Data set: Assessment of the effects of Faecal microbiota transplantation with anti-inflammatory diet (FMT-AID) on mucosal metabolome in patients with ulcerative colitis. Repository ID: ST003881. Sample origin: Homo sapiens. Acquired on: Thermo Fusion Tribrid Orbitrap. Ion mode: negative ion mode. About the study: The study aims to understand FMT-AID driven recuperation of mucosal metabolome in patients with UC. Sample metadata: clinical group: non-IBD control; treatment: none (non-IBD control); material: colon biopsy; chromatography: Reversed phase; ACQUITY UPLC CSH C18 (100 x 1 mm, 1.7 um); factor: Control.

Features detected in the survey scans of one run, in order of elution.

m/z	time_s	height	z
266.0897	226	2.2e4	-
356.1214	226	1.5e4	-
430.0384	226	9.6e3	-
313.0924	226	8.0e3	-
90.7729	226	7.9e3	-
268.8685	226	7.3e3	-
384.0986	228	4.9e4	-
317.0994	228	1.2e4	-
411.0122	228	9.8e3	-
91.2350	228	8.1e3	-
363.0480	228	7.0e3	-
184.9930	228	5.3e3	-
91.0129	230	3.6e4	-
208.9346	230	1.3e4	-
325.0727	230	8.5e3	-
267.0985	230	8.4e3	-
420.8414	230	6.9e3	-
548.1039	232	6.7e4	-
182.0458	232	3.7e4	-
147.0662	232	1.9e4	-
237.0916	232	1.9e4	-
267.1204	232	1.5e4	-
215.1402	232	1.4e4	-
379.0567	232	1.3e4	-
380.0598	232	1.2e4	-
411.1888	232	1.2e4	-
453.0759	232	9.3e3	-
243.0624	232	7.5e3	-
267.0847	233	2.3e4	-
471.0360	233	2.3e4	-
212.9975	233	1.2e4	-
267.0869	233	1.1e4	-
501.9658	233	1.0e4	-
393.0199	233	8.7e3	-
365.0410	235	8.8e4	1
326.0566	235	5.1e4	-
385.0096	235	4.7e4	-
365.0506	235	4.6e4	-
325.0323	235	4.3e4	-
313.0792	235	3.8e4	-
357.1054	235	3.8e4	-
461.9785	235	3.3e4	-
625.1243	235	3.2e4	-
387.0230	235	3.2e4	-
366.9988	235	2.9e4	-
572.1474	235	2.8e4	-
596.1712	235	2.8e4	-
479.9836	235	2.6e4	-
451.1208	235	2.2e4	-
630.1320	235	2.1e4	-
415.0042	235	2.1e4	-
352.0513	235	2.0e4	-
619.1073	235	2.0e4	-
66.7682	235	1.8e4	-
406.9915	235	1.6e4	-
588.0658	235	1.6e4	-
343.0897	235	1.6e4	-
327.0294	235	1.4e4	-
533.0064	235	1.2e4	-
401.9671	235	9.7e3	-
687.0945	235	9.3e3	-
351.0350	235	9.2e3	-
529.9661	235	9.0e3	-
66.7688	235	8.8e3	-
416.9998	235	8.7e3	-
293.0702	235	8.6e3	-
302.1359	235	8.3e3	-
627.0863	237	7.5e4	1
465.0190	237	4.4e4	-
313.0395	237	4.0e4	-
318.0612	237	2.8e4	-
345.0802	237	2.5e4	-
412.0425	237	2.1e4	-
380.0520	237	2.1e4	-
427.0069	237	1.9e4	-
418.0596	237	1.8e4	-
283.0818	237	1.6e4	-
614.1370	237	1.6e4	-
400.0204	237	1.2e4	-
379.0874	237	1.2e4	-
336.0584	237	1.1e4	-
649.0683	237	1.0e4	-
199.0224	237	9.5e3	-
387.0323	237	9.1e3	-
357.0436	237	8.8e3	-
235.0824	239	4.4e4	-
267.0805	239	2.7e4	-
547.1199	239	2.2e4	-
173.0455	239	6.7e3	-
400.1113	241	1.0e4	-
251.1038	241	9.0e3	-
347.0531	241	6.7e3	-
219.9312	241	6.2e3	-
197.0585	242	3.3e4	-
160.0073	242	2.9e4	-
414.0434	242	2.1e4	-
237.9304	242	1.1e4	-
408.1528	242	9.9e3	-
202.0721	242	7.8e3	-
355.2354	242	7.3e3	-
174.9603	242	6.8e3	-
430.0384	242	6.7e3	-
340.9932	242	6.5e3	-
388.0653	244	3.1e4	-
222.9848	244	1.6e4	-
270.0734	244	9.1e3	-
211.0612	244	6.1e3	-
329.8387	244	5.9e3	-
91.0132	246	3.8e4	-
207.0776	246	2.3e4	-
275.0652	246	1.4e4	-
373.1003	246	1.4e4	-
190.0509	246	1.3e4	-
440.8891	246	1.3e4	-
328.9039	246	1.2e4	-
399.1999	246	9.4e3	-
150.0262	246	8.8e3	-
321.0496	246	8.3e3	-
352.1144	246	8.1e3	-
161.8940	246	7.8e3	-
351.1312	246	7.7e3	-
356.8308	246	7.1e3	-
283.9134	246	6.8e3	-
286.9085	246	6.1e3	-
188.8876	246	5.8e3	-
465.1740	246	5.5e3	-
251.0787	248	5.0e4	-
344.0404	248	3.2e4	-
146.9232	248	2.8e4	-
331.1625	248	2.6e4	-
209.9269	248	1.4e4	-
434.0721	248	1.2e4	-
303.0553	248	8.8e3	-
514.8933	248	8.3e3	-
172.0615	248	7.9e3	-
268.8685	248	7.8e3	-
262.9119	248	7.7e3	-
309.8701	248	7.2e3	-
403.8787	248	7.1e3	-
180.0527	248	6.7e3	-
311.8336	248	6.5e3	-
231.8713	248	6.5e3	-
300.9023	248	6.3e3	-
437.8487	248	6.1e3	-
283.9294	248	5.6e3	-
231.0446	249	3.5e4	-
303.0836	249	2.5e4	-
315.0838	249	1.6e4	-
325.8623	249	1.4e4	-
446.9061	249	1.2e4	-
185.0567	249	1.0e4	-
212.0012	249	7.1e3	-
508.8768	249	6.9e3	-
148.9389	249	6.9e3	-
132.8677	249	6.8e3	-
587.1262	251	8.4e4	-
255.0447	251	2.7e4	-
257.0781	251	2.0e4	-
104.0207	251	1.8e4	-
137.0355	251	7.7e3	-
196.9856	253	2.6e4	-
616.0916	253	2.1e4	-
154.9750	253	2.0e4	-
237.9078	253	9.1e3	-
181.0367	253	8.4e3	-
143.9348	253	8.1e3	-
201.9061	253	6.6e3	-
183.0662	253	6.0e3	-
571.1311	255	8.6e4	-
299.0539	255	1.6e4	-
481.0708	255	9.3e3	-
328.0455	255	8.1e3	-
150.9800	255	7.0e3	-
361.1731	255	5.8e3	-
365.1356	256	8.1e4	1
91.0130	256	3.4e4	-
337.0445	256	2.6e4	-
158.9409	256	2.1e4	-
486.2209	256	1.8e4	-
162.9332	256	1.4e4	-
160.9391	256	1.3e4	-
265.1196	256	9.6e3	-
188.0564	256	9.3e3	-
112.9880	256	7.8e3	-
248.9097	256	5.4e3	-
277.0865	258	5.2e4	-
91.0133	258	4.1e4	-
204.9425	258	3.5e4	-
279.0989	258	2.4e4	-
89.0337	258	1.9e4	-
203.9461	258	1.7e4	-
261.0553	258	1.4e4	-
184.9930	258	1.2e4	-
379.9900	258	1.0e4	-
90.9972	258	9.4e3	-
166.9985	258	9.1e3	-
91.2350	258	8.8e3	-
633.0870	258	8.0e3	-
90.7729	258	7.3e3	-
144.0301	258	6.3e3	-
165.0192	258	6.2e3	-
161.9356	260	4.3e4	-
351.0560	260	4.3e4	-
245.1144	260	3.8e4	-
643.1173	260	3.1e4	-
138.9874	260	3.0e4	-
354.1057	260	2.7e4	-
422.9874	260	2.5e4	1
313.9981	260	1.3e4	-
133.0312	260	9.3e3	-
132.0123	260	7.7e3	-
137.9911	260	7.5e3	-
491.9755	260	7.4e3	-
474.0733	262	6.1e4	1
300.0467	262	5.0e4	-
428.0678	262	3.5e4	-
430.0047	262	2.9e4	-
238.9129	262	2.3e4	-
360.0716	262	2.1e4	-
497.9921	262	1.5e4	-
142.9248	262	1.4e4	-
265.0045	262	1.2e4	-
496.0552	262	1.2e4	-
213.1245	262	8.9e3	-
360.9563	262	8.3e3	-
114.0559	262	8.2e3	-
103.9200	262	7.9e3	-
91.0990	262	6.0e3	-
110.9756	262	5.8e3	-
354.9998	264	6.3e4	-
362.0173	264	5.9e4	1
312.0026	264	3.7e4	-
249.0494	264	2.6e4	-
404.9823	264	2.5e4	-
310.0022	264	2.5e4	-
89.0263	264	2.0e4	-
376.9818	264	2.0e4	-
368.0342	264	1.7e4	-
358.9767	264	1.7e4	-
431.0761	264	1.5e4	-
426.0225	264	1.4e4	-
351.0054	264	1.3e4	-
318.0100	264	1.3e4	-
246.9944	264	1.2e4	-
472.9697	264	1.1e4	-
126.0195	264	1.1e4	-
263.9971	264	1.0e4	-
306.9991	264	1.0e4	-
436.0216	264	9.6e3	-
353.0207	264	8.6e3	-
278.0523	264	8.2e3	-
147.0450	264	7.6e3	-
248.0779	264	7.3e3	-
484.9579	264	7.1e3	-
437.5826	265	3.2e4	-
426.0691	265	2.3e4	-
497.1021	265	2.0e4	-
445.5801	265	2.0e4	-
102.0195	265	1.9e4	-
609.1082	265	1.6e4	-
89.0153	265	1.4e4	-
159.0298	265	1.3e4	-
192.0336	265	1.2e4	-
490.9747	265	1.1e4	-
399.1510	265	1.1e4	-
95.0249	265	9.7e3	-
270.1462	265	8.9e3	-
173.0455	265	8.5e3	-
127.0035	265	7.2e3	-
316.1516	265	7.0e3	-
190.0179	267	6.1e4	-
298.0699	267	4.2e4	-
300.1818	267	3.3e4	-
296.1002	267	2.4e4	-
476.0934	267	2.1e4	-
244.1304	267	1.9e4	-
673.0796	267	1.8e4	-
158.0458	267	1.6e4	-
170.0458	267	1.4e4	-
346.1873	267	1.0e4	-
418.1945	267	9.1e3	-
656.3268	267	8.9e3	-
139.0035	267	8.1e3	-
174.9605	267	7.8e3	-
653.1026	267	7.2e3	-
194.9898	267	6.7e3	-
190.9461	267	6.6e3	-
405.0360	269	8.5e4	-
422.0262	269	4.7e4	-
217.1194	269	4.2e4	-
112.0402	269	1.7e4	-
306.1383	269	8.6e3	-
366.1309	271	3.3e4	-
302.1182	271	1.2e4	-
402.1997	271	8.3e3	-
146.9232	273	2.8e4	-
238.9969	273	1.2e4	-
143.9331	273	1.0e4	-
403.8787	273	8.3e3	-
111.0450	273	7.4e3	-
248.9189	273	7.4e3	-
247.1123	273	7.2e3	-
258.0056	273	6.4e3	-
90.9939	274	4.1e4	-
91.0005	274	2.6e4	-
277.0599	274	2.5e4	-
241.0831	274	2.3e4	-
304.0788	274	1.9e4	-
294.0846	274	1.9e4	-
89.0148	274	1.7e4	-
264.0127	274	1.3e4	-
201.1132	274	8.5e3	-
195.9891	274	8.3e3	-
246.0985	274	7.8e3	-
336.8909	274	7.1e3	-
139.0148	274	6.1e3	-
168.9906	274	5.7e3	-
356.8310	274	5.3e3	-
309.1130	276	1.9e4	-
301.1519	276	1.5e4	-
208.9344	276	9.2e3	-
156.0301	276	8.9e3	-
283.9028	276	8.7e3	-
388.1728	276	7.8e3	-
414.2726	276	7.1e3	-
219.9313	276	5.7e3	-
326.1247	278	1.6e4	-
423.0019	278	1.5e4	-
611.1370	278	1.3e4	-
167.0349	278	5.9e3	-
439.8886	278	5.5e3	-
170.9417	278	5.3e3	-
118.9267	280	3.9e4	-
91.0129	280	3.4e4	-
146.9232	280	2.9e4	-
652.1011	280	2.6e4	-
595.1424	280	2.6e4	-
246.8866	280	2.5e4	-
293.1145	280	2.2e4	-
447.1922	280	2.0e4	-
258.1461	280	1.7e4	-
136.0403	280	1.1e4	-
90.9955	280	1.0e4	-
231.8714	280	8.2e3	-
201.1245	281	4.7e4	-
127.0148	281	4.0e4	-
91.0057	281	3.5e4	-
184.9159	281	3.5e4	-
205.0718	281	2.3e4	-
162.9337	281	1.5e4	-
118.9326	281	1.3e4	-
88.0120	281	1.0e4	-
232.9446	281	1.0e4	-
277.8769	281	8.4e3	-
116.9424	281	8.0e3	-
251.9383	281	7.8e3	-
320.8865	281	6.4e3	-
162.9823	281	5.8e3	-
225.0881	283	3.2e4	-
314.1724	283	2.0e4	-
449.5881	283	1.3e4	-
279.1352	283	1.3e4	-
241.8922	283	9.2e3	-
172.0615	283	7.0e3	-
187.1088	285	8.8e4	1
267.0737	285	4.0e4	-
309.1089	285	3.7e4	-
152.0352	285	3.2e4	-
353.8961	285	2.7e4	-
376.0666	285	2.5e4	-
255.0963	285	1.4e4	-
180.0302	285	1.4e4	-
249.0631	285	1.3e4	-
369.8610	285	1.1e4	-
385.8677	285	7.4e3	-
326.9037	285	7.0e3	-
325.1077	285	6.7e3	-
329.8387	285	5.7e3	-
102.9486	285	5.1e3	-
572.1152	287	7.4e4	1
231.1351	287	2.5e4	-
156.0665	287	2.2e4	-
284.9912	287	1.9e4	-
169.0506	287	1.0e4	-
235.1089	287	7.5e3	-
228.9967	287	7.3e3	-
427.8588	287	6.3e3	-
311.9347	287	6.3e3	-
165.0192	287	5.3e3	-
221.0933	289	5.8e4	-
91.0137	289	2.5e4	-
444.2467	289	1.4e4	-
140.0117	289	8.5e3	-
283.9135	289	6.9e3	-
146.9232	290	3.2e4	-
403.1448	290	1.6e4	-
247.1123	290	9.9e3	-
334.1411	290	9.2e3	-
175.0612	290	6.3e3	-
259.1301	292	5.2e4	-
